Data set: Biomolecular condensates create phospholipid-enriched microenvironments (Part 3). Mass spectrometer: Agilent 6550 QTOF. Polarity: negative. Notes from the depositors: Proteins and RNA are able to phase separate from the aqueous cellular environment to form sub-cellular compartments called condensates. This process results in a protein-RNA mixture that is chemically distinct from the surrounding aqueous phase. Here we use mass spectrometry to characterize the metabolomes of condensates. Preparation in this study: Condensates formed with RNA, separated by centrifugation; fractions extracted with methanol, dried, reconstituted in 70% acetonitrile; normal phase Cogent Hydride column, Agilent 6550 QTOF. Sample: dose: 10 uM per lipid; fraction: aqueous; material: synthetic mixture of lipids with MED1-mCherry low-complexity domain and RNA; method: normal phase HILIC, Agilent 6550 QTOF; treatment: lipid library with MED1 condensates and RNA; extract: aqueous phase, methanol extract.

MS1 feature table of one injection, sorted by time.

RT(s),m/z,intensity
78,658.051,1.7e4
78,652.121,1.4e4
78,666.035,1.4e4
78,604.146,1.4e4
78,760.008,1.4e4
78,580.213,1.3e4
78,622.152,1.3e4
78,708.084,1.3e4
78,694.066,1.3e4
78,672.128,1.3e4
78,706.031,1.3e4
78,720.040,1.2e4
78,700.095,1.2e4
78,675.054,1.2e4
78,788.030,1.2e4
78,734.051,1.2e4
78,596.119,1.1e4
78,371.182,1.0e4
78,659.040,9.7e3
78,730.033,8.5e3
79,625.206,3.5e4
79,598.053,3.5e4
79,646.033,3.3e4
79,600.051,3.3e4
79,632.021,2.8e4
79,650.030,2.6e4
79,586.037,2.6e4
79,578.110,2.5e4
79,602.047,2.4e4
79,914.068,2.4e4
79,616.059,2.4e4
79,564.093,2.4e4
79,958.058,2.4e4
79,630.080,2.3e4
79,594.123,2.2e4
79,580.107,2.2e4
79,566.089,2.1e4
79,636.019,2.0e4
79,550.076,2.0e4
79,610.068,1.9e4
